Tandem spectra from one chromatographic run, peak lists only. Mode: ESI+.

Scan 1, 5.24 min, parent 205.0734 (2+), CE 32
TALL [> 33 %]: 191.9716, 190.9967, 188.0701
MEDIUM [8–33 %]: 203.0342, 187.0014, 178.0516, 177.9568, 172.9873, 159.9467, 149.0236, 146.0596, 145.9665, 127.9560, 84.0445
SHORT [≤ 8 %]: 233.5395, 221.0463, 197.1295, 185.0293, 177.0421, 163.9770, 141.9371, 115.5872, 111.9047, 84.9600, 83.9296

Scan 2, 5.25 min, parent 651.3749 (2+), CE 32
TALL [> 33 %]: 201.1236, 129.1025, 110.0715
MEDIUM [8–33 %]: 843.4295, 706.3703, 705.3709, 642.2991, 641.8071, 593.2971, 591.3434, 590.3422, 586.7621, 578.2673, 536.7499, 463.2505, 462.2444, 422.2200, 421.7178, 253.0930, 229.1185, 202.1261, 175.1191, 156.1021, 147.0767, 141.1022
SHORT [≤ 8 %]: 1072.5034, 642.7988, 587.2585, 577.7578, 577.2755, 472.2829, 350.1100, 185.1648, 183.1139, 130.0659, 111.0755

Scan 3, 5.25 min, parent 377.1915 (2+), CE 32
TALL [> 33 %]: 284.5068, 136.0759, 129.1023, 110.0718, 86.0964, 84.0809, 84.0445, 70.0658, 67.7417

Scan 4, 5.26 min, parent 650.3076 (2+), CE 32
TALL [> 33 %]: 650.3087
MEDIUM [8–33 %]: 641.8000, 201.1236, 110.0715
SHORT [≤ 8 %]: 1071.4946, 957.4504, 843.4266, 842.4217, 714.3235, 710.2812, 705.3675, 642.3030, 641.3026, 592.7917, 590.3401, 586.7663, 586.2612, 577.2670, 536.7462, 536.2507, 472.2008, 462.2444, 458.1869, 422.2209, 421.7159, 404.2614, 350.1100, 276.1689, 253.0931, 229.1185, 202.1269, 175.1197, 156.1021, 141.1026, 130.0655, 129.1025

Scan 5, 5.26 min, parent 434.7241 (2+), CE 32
TALL [> 33 %]: 536.2515, 201.1235, 110.0714, 86.0965
MEDIUM [8–33 %]: 536.7533, 527.7431, 422.2178, 421.7167, 253.0926, 202.1257, 156.1025, 141.1021, 129.1021, 88.0394, 84.0808
SHORT [≤ 8 %]: 705.3655, 590.3373, 577.2733, 537.2487, 528.2416, 527.2500, 479.7328, 479.2301, 472.1959, 462.2360, 404.2605, 276.1671, 229.1181, 183.1135, 175.1192, 159.0926, 130.0659, 87.0555, 70.0653, 70.0289, 69.0701

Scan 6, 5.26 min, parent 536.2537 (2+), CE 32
TALL [> 33 %]: 536.2545, 185.1650, 147.0767, 129.1023, 110.0715, 102.0551, 86.0965, 84.0446
MEDIUM [8–33 %]: 767.0396, 766.7035, 600.2990, 600.0479, 597.0982, 596.8937, 575.5320, 575.2838, 421.7183, 310.1386, 241.0840, 231.0963, 226.1199, 225.0923, 215.1390, 213.1596, 213.0879, 212.1023, 203.1016, 195.0835, 185.0914, 176.1181, 167.0869, 140.0704, 136.0755, 130.0499, 101.0711, 84.0809

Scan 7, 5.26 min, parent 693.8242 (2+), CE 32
TALL [> 33 %]: 693.8280
MEDIUM [8–33 %]: 685.3173, 201.1236, 129.1023, 110.0715
SHORT [≤ 8 %]: 929.4634, 871.9177, 871.4045, 793.4108, 792.3990, 710.2847, 689.3394, 689.0835, 687.3488, 685.8012, 684.8257, 680.0776, 678.3851, 677.3689, 641.8008, 641.3049, 636.3084, 580.2758, 579.7717, 572.3302, 491.2984, 465.7361, 465.2382, 253.0930, 234.1459, 229.1197, 225.1001, 202.1276, 156.1027, 141.1031, 130.0657

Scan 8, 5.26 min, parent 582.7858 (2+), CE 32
TALL [> 33 %]: 951.4590, 582.7844, 214.1185, 186.1238, 166.0971, 156.0769, 110.0715
MEDIUM [8–33 %]: 952.4437, 852.3869, 834.3743, 823.8732, 723.3414, 476.2241, 436.2368, 421.2220, 284.1726, 266.1626, 201.1244, 186.0885, 169.0970, 158.0952, 157.0985, 141.1025, 129.1019, 127.0871, 86.0968, 84.0812, 84.0448
SHORT [≤ 8 %]: 624.2775, 576.2781, 313.1898, 310.1864, 211.1196, 187.1278, 101.0715, 88.0396

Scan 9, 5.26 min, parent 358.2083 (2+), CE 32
TALL [> 33 %]: 502.3004, 403.2299, 274.1865, 186.1246, 110.0719, 88.0396, 86.0966, 84.0445, 72.0810
MEDIUM [8–33 %]: 462.2376, 341.1797, 295.3663, 141.1039, 127.0868, 87.0559, 82.3221, 72.9072, 54.6519

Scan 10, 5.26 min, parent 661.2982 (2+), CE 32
TALL [> 33 %]: 661.3019
MEDIUM [8–33 %]: 879.4011, 597.7519, 597.2526, 586.9307, 586.6127, 480.1674, 129.1023, 110.0714
SHORT [≤ 8 %]: 883.4554, 880.4010, 879.9127, 831.3585, 830.8773, 732.2417, 656.5710, 656.3198, 652.7880, 652.2861, 603.7822, 590.3381, 588.2519, 587.2765, 539.7344, 462.2422, 428.2399, 408.1833, 319.1391, 238.1180, 201.1230, 195.0844, 186.0854, 185.1652, 145.0973, 136.0757, 101.0712

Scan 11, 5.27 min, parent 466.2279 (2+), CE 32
TALL [> 33 %]: 515.2255, 120.0653, 110.0715, 70.0655
MEDIUM [8–33 %]: 725.3465, 497.2144, 302.7807, 207.0975, 189.0889, 152.3013, 145.9378, 136.0764, 129.1031, 120.0826, 102.0558, 86.0965, 84.0812, 84.0447, 72.0815

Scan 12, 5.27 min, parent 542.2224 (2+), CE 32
TALL [> 33 %]: 201.1237, 147.0769, 130.0497, 129.1022, 110.0715, 86.0966, 84.0445
MEDIUM [8–33 %]: 673.3381, 673.0386, 636.0078, 634.3300, 533.2277, 241.0841, 229.1170, 202.1255, 185.1643, 141.1018, 136.0752, 102.0554, 101.0710, 84.0807
SHORT [≤ 8 %]: 636.3520, 634.6655, 630.3458, 630.0027, 624.3339, 533.7192, 520.2245, 251.1490, 223.1555, 183.1125, 159.0763, 129.0657, 111.0750, 88.0392, 83.0604

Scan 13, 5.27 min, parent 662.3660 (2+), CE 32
TALL [> 33 %]: 129.1024, 110.0715
MEDIUM [8–33 %]: 890.8786, 890.4023, 659.1474, 658.9441, 658.3065, 658.0553, 621.7932, 617.2910, 594.2588, 593.9274, 420.2398, 240.1349, 195.0836, 173.1284, 147.0764, 130.0498, 120.0812, 101.0710
SHORT [≤ 8 %]: 891.3908, 798.3615, 658.7419, 658.5444, 657.8061, 637.3244, 621.5452, 617.5419, 617.0424, 594.6058, 306.1221, 222.1232, 185.1656, 136.0760, 129.0666, 102.0554

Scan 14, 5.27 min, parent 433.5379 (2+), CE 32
TALL [> 33 %]: 536.2556, 201.1235, 110.0714
MEDIUM [8–33 %]: 705.3606, 536.7521, 527.7375, 421.7147, 253.0927, 156.1023, 141.1029, 88.0400, 86.0964
SHORT [≤ 8 %]: 590.3331, 528.2657, 527.2583, 518.7289, 479.2266, 472.2089, 462.2489, 455.1718, 428.1973, 422.2100, 404.2615, 295.6742, 235.0851, 229.1182, 201.1641, 183.1102, 118.8689, 112.0871, 107.6154, 84.5285, 84.0812, 69.0698

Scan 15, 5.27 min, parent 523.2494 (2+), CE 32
TALL [> 33 %]: 129.1023, 120.0809, 110.0714, 86.0965, 84.0808, 84.0444
MEDIUM [8–33 %]: 867.4586, 655.3121, 600.2917, 599.7944, 581.6064, 581.2776, 526.7589, 526.2586, 517.2578, 478.2292, 477.7303, 434.2355, 420.7415, 420.2416, 387.1979, 319.1401, 240.1347, 235.1192, 222.1268, 216.0964, 186.0885, 185.0922, 166.0612, 157.0983, 156.0769, 145.0602, 136.0757, 129.0699, 105.0659, 101.0711

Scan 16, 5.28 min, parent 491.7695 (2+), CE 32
TALL [> 33 %]: 491.7688, 129.1024, 116.0707
MEDIUM [8–33 %]: 867.4717, 434.2380, 420.2419, 240.1337, 86.0965, 84.0808, 70.0652
SHORT [≤ 8 %]: 868.4674, 754.3911, 629.3184, 628.3432, 569.3000, 434.7397, 425.7250, 420.7423, 411.7270, 229.1546, 222.1230, 195.1133, 187.1077, 186.0873, 152.1435, 117.0741, 110.0720, 84.0444

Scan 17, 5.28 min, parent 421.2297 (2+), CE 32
TALL [> 33 %]: 399.2352, 129.1024, 110.0712
MEDIUM [8–33 %]: 442.2721, 421.2247, 409.1891, 399.7383, 186.1237, 159.0916, 156.0767, 141.0660, 116.0709, 113.0714, 110.0964, 88.0396, 86.0960, 84.0811, 84.0443, 72.0806, 70.0652
SHORT [≤ 8 %]: 437.3613, 390.2343, 371.2333, 258.2295, 240.1335, 216.1369, 153.1498, 152.1440

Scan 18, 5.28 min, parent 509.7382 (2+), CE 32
TALL [> 33 %]: 760.3859, 509.7386, 361.2087, 355.1609, 259.0926, 240.1342, 130.0501, 129.1023, 102.0550, 84.0444, 72.0809
MEDIUM [8–33 %]: 754.3331, 645.3609, 643.2960, 501.2264, 489.2644, 472.2419, 471.2549, 451.1968, 445.7143, 445.2166, 400.1859, 383.1557, 372.1861, 337.1501, 272.1240, 244.1299, 241.0831, 239.1497, 233.1125, 227.0613, 226.1196, 187.1081, 118.0863, 101.0710, 84.0809

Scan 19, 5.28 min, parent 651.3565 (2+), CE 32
TALL [> 33 %]: 755.5956, 201.1237, 185.1652, 147.0761, 130.0496, 129.1024, 110.0717, 101.0709
MEDIUM [8–33 %]: 756.0987, 755.8504, 755.3382, 751.3503, 751.0996, 728.0905, 647.1088, 642.3111, 641.8008, 586.7585, 536.7561, 422.2204, 259.0923, 242.1085, 234.1090, 231.0972, 213.1596, 203.1024, 202.1245, 195.0827, 186.1235, 185.0918, 184.1071, 140.0701, 136.0754, 131.1184, 131.0823, 102.0552

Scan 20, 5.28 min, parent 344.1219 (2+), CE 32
TALL [> 33 %]: 225.0989, 159.0919, 156.0782, 130.0655, 110.0720, 74.0239, 70.0288
MEDIUM [8–33 %]: 573.2134, 572.2110, 483.1508, 386.1273, 368.1197, 350.1087, 344.1180, 321.1220, 286.6088, 271.1033, 263.6063, 255.0923, 253.0925, 236.0682, 235.0825, 206.0903, 205.0962, 188.0714, 164.0822, 132.0799, 129.1030, 88.0398
SHORT [≤ 8 %]: 351.0880, 312.1079, 108.9849, 70.0796

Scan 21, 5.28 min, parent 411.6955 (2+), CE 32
TALL [> 33 %]: 187.1086, 152.1440, 129.1025, 106.0498, 86.0963, 84.0805, 60.0446
MEDIUM [8–33 %]: 216.0998, 149.1116, 110.0720, 106.9127, 106.0648, 92.4573, 86.5389, 83.6367, 70.0650

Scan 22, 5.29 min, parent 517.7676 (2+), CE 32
TALL [> 33 %]: 634.7976, 423.5331, 129.1024, 110.0714, 86.0965, 84.0807
MEDIUM [8–33 %]: 686.3776, 635.7991, 635.2989, 423.8670, 334.6911, 240.1371, 216.0977, 185.0933, 157.0982, 105.0657, 101.0710, 84.0444, 72.0810
SHORT [≤ 8 %]: 668.3725, 626.2899, 590.2740, 586.7725, 586.2658, 570.2941, 517.7665, 472.2583, 343.7003, 295.1411, 279.1737, 221.1041, 218.1480, 201.1264, 181.0619, 167.1190, 74.0604

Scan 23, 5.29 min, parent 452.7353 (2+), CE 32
TALL [> 33 %]: 231.0978, 203.1040, 186.1243, 129.1015, 110.0717, 86.0963, 84.0807, 72.0806
MEDIUM [8–33 %]: 674.3698, 572.7637, 572.2568, 564.3007, 462.2319, 432.2306, 333.1756, 262.1417, 201.1234, 193.0827, 186.0908, 169.0967, 167.3770, 147.1124, 141.1021, 140.0714, 130.0865, 130.0487, 127.0864, 102.0548, 101.0702, 88.0391, 86.3063, 84.0440, 74.0599, 70.0654, 70.0287, 68.5816

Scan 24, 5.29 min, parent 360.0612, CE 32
TALL [> 33 %]: 129.1026, 110.0721, 86.0965, 84.0810, 84.0447, 70.0658, 60.0449
MEDIUM [8–33 %]: 209.1020

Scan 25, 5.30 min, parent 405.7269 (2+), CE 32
TALL [> 33 %]: 229.0951, 201.1231, 129.1016, 110.0715, 86.0965
MEDIUM [8–33 %]: 583.3050, 582.3284, 455.5874, 455.2516, 405.7246, 294.1154, 227.1380, 211.0876, 156.1020, 156.0764, 137.0797, 136.0758, 112.1123, 88.0390, 84.0807, 84.0443, 70.0651
SHORT [≤ 8 %]: 333.1355, 284.1751, 233.6753, 230.0987, 209.1272, 138.0660, 121.7395, 106.6236, 68.8758

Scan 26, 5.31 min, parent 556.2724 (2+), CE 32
TALL [> 33 %]: 556.2726, 187.1079, 156.0769, 110.0714
MEDIUM [8–33 %]: 897.4434, 798.3757, 669.3321, 449.2257, 229.1180, 215.1026, 201.1236, 142.0862, 130.0500, 127.0866, 86.0964, 84.0444
SHORT [≤ 8 %]: 956.4714, 898.4366, 799.3810, 760.3836, 661.3209, 547.2728, 532.2744, 449.7251, 314.1700, 267.1091, 239.1513, 188.1108, 183.1129, 169.0970, 147.0767, 129.1024, 112.0868, 102.0548, 101.0710, 84.0809

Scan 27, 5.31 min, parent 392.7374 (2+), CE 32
TALL [> 33 %]: 147.0767, 130.0493
MEDIUM [8–33 %]: 638.3925, 620.3851, 537.3524, 509.3505, 424.2666, 396.2761, 383.7369, 375.2206, 357.2091, 325.2025, 255.1831, 248.1257, 170.0459, 150.0284, 149.0233, 141.1027, 136.0766, 110.0710, 102.0552, 101.0714, 86.0965, 84.0811, 84.0448, 74.0604, 72.0811, 70.0652
SHORT [≤ 8 %]: 727.1146, 715.5526, 610.3944, 414.1661, 301.8720, 181.0524, 164.1663, 90.0248

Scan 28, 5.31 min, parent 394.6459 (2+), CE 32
TALL [> 33 %]: 253.0926, 130.0654, 120.0656, 110.0714, 74.0601
MEDIUM [8–33 %]: 483.1476, 368.1209, 321.1199, 159.0922, 102.0549, 70.0289, 56.0497
SHORT [≤ 8 %]: 669.2263, 641.2153, 484.1522, 465.1381, 385.6411, 350.1068, 340.1260, 335.1179, 327.1129, 321.6198, 271.1045, 263.6053, 236.0676, 235.0814, 225.0972, 206.0921, 181.1077, 170.0603, 164.0818, 132.0806, 131.0687, 121.0691, 88.0391, 74.0238

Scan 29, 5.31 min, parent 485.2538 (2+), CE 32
TALL [> 33 %]: 485.2525, 201.1233, 129.1027, 86.0964
MEDIUM [8–33 %]: 741.3837, 628.3115, 479.2604, 478.9261, 478.5967, 371.1960, 354.1426, 229.1180, 225.0981, 147.1125, 147.0768, 110.0713, 84.0809, 84.0443, 72.0803
SHORT [≤ 8 %]: 541.2673, 472.9235, 427.7440, 386.2036, 338.1827, 275.1722, 267.1071, 258.1429, 202.1246, 183.1114, 156.1009, 141.1016, 130.0860, 130.0501, 129.0653, 101.0705, 88.0388

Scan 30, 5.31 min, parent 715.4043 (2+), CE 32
TALL [> 33 %]: 715.4030, 706.8934, 129.1023
MEDIUM [8–33 %]: 707.3745, 706.4053, 240.1354, 212.1029, 147.0770, 110.0712
SHORT [≤ 8 %]: 830.4753, 731.4105, 699.4099, 660.3726, 642.3654, 633.8708, 633.3571, 585.3386, 583.3072, 565.3006, 564.3070, 341.1457, 329.1825, 260.1608, 257.1624, 230.1144, 216.0978, 213.0886, 186.1231, 185.1653, 185.0925, 184.1077, 140.0703, 130.0503, 129.0660, 102.0553, 101.0708

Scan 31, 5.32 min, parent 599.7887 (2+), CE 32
TALL [> 33 %]: 599.7856, 596.8945, 596.6906, 147.0765, 136.0757, 130.0500, 129.1022, 110.0715, 86.0964, 84.0808, 84.0445
MEDIUM [8–33 %]: 767.0379, 766.7023, 743.0205, 695.2663, 694.9556, 694.6216, 694.3068, 597.0916, 593.2859, 575.2791, 477.7319, 310.1385, 262.1011, 226.1200, 225.0968, 211.1078, 201.1241, 195.0841, 187.1451, 185.0918, 173.1291, 143.1177, 140.0707, 102.0552, 101.0711

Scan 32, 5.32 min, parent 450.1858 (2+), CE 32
TALL [> 33 %]: 156.0769, 110.0715, 72.0809
MEDIUM [8–33 %]: 799.3767, 743.3651, 715.3787, 670.3320, 440.7221, 428.1938, 400.1926, 335.6671, 267.1106, 229.1175, 202.1253, 201.1236, 183.1143, 157.0795, 111.0742, 102.0546, 84.0806, 73.0840, 70.0652
SHORT [≤ 8 %]: 669.3113, 614.3259, 533.2797, 426.7288, 335.1662, 302.8009, 286.1243, 239.1499, 230.1208, 215.9987, 207.1238, 129.1028, 112.0874, 84.0446

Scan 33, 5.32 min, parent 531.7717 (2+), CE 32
TALL [> 33 %]: 129.1021, 110.0715, 84.0808
MEDIUM [8–33 %]: 531.7775, 527.7579, 527.5026, 253.0762, 252.0747, 201.1230, 136.0755, 120.0808, 101.0702, 86.0967, 84.0447
SHORT [≤ 8 %]: 527.2545, 499.2448, 460.2838, 455.2397, 385.1146, 373.5565, 240.1366, 195.0851, 186.0899, 167.0929, 156.0776, 129.0677, 106.0505, 102.0546, 93.0445, 88.0214, 87.0546, 85.0839

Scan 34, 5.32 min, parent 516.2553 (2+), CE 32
TALL [> 33 %]: 608.2692, 173.1284, 130.0498, 129.1024, 110.0716, 86.0966, 84.0810, 84.0444
MEDIUM [8–33 %]: 665.8121, 665.3273, 609.2742, 608.7691, 516.2483, 490.8921, 490.5551, 472.8870, 472.5502, 469.2446, 468.7460, 420.2291, 270.0904, 231.0441, 201.1224, 181.0593, 177.0333, 173.1590, 147.0771, 105.0659, 101.0707, 87.0552, 72.0810
SHORT [≤ 8 %]: 721.3176, 631.3466, 491.2174, 384.7085, 235.0213

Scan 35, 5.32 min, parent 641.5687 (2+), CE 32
TALL [> 33 %]: 745.8623, 745.6058, 185.1650, 129.1023, 110.0715
MEDIUM [8–33 %]: 799.7233, 778.3824, 766.7014, 750.3721, 750.1094, 746.1176, 741.3542, 718.3574, 718.0952, 549.7586, 310.1402, 259.0924, 241.0817, 231.0971, 226.1201, 225.0912, 215.1390, 213.1596, 213.0884, 212.1027, 203.1023, 195.0836, 185.0923, 184.1085, 147.0764, 140.0706, 136.0757, 131.1182, 130.0501, 102.0551, 101.0711

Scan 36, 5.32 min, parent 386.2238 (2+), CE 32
TALL [> 33 %]: 386.2248, 377.2178, 110.0712
MEDIUM [8–33 %]: 421.2286, 377.7213, 368.2127, 315.1937, 275.1252, 258.0985, 201.1253, 187.1092, 173.1288, 147.1133, 130.0662, 129.1022, 86.0967, 84.0807, 70.0654
SHORT [≤ 8 %]: 625.3281, 452.2315, 297.1852, 284.1747, 247.1300, 231.1389, 199.1123, 157.1025, 147.0784, 130.0855, 83.0606, 76.8886, 57.1738

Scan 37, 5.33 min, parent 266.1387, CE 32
TALL [> 33 %]: 266.1372, 207.0644, 85.0285
MEDIUM [8–33 %]: 117.9827, 91.0708

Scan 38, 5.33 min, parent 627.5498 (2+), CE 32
TALL [> 33 %]: 855.9194, 571.2752, 570.9534, 129.1023, 110.0715
MEDIUM [8–33 %]: 856.4161, 846.9190, 807.4006, 803.4023, 799.4647, 746.8629, 686.3847, 668.3730, 565.2787, 535.9376, 472.2495, 391.2312, 343.6958, 334.6902, 226.1209, 216.0977, 185.0920, 181.0608, 157.0971, 129.0697, 105.0661, 101.0710
SHORT [≤ 8 %]: 585.3438, 584.3803, 536.2646, 329.6979, 295.1385, 240.1437, 209.0917, 187.1434, 167.1182

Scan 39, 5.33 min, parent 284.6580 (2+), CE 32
TALL [> 33 %]: 156.0769, 110.0713, 86.0965
MEDIUM [8–33 %]: 455.2225, 241.1679
SHORT [≤ 8 %]: 456.2270, 340.1960, 287.0085, 269.1625, 229.1188, 201.1247, 187.0716, 183.1129, 159.0767, 157.0798, 142.1224, 87.1004

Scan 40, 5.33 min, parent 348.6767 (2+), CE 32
TALL [> 33 %]: 348.6772, 231.1129, 219.6267, 204.1342, 120.0810, 110.0715, 70.0653
MEDIUM [8–33 %]: 438.2449, 351.1790, 341.1938, 261.0602, 235.1194, 207.1241, 195.0879, 186.0907, 166.0612, 129.1024, 84.0808, 84.0446
SHORT [≤ 8 %]: 465.2210, 439.2489, 420.2364, 339.6743, 323.1781, 310.1507, 232.1171, 223.0832, 220.1296, 217.1103, 213.0981, 210.6206, 186.1255, 174.9715, 147.1123, 130.0861, 121.0847

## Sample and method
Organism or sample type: Homo sapiens
MS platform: Thermo Q Exactive HF-X Orbitrap
Clinical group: normal semen quality
Birth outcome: Live birth
Material: seminal plasma
This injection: chromatography: Reversed phase; Acquity UPLC HSS T3 C18 (100 x 2.1mm, 1.8um); seminal quality: NSQ
Title: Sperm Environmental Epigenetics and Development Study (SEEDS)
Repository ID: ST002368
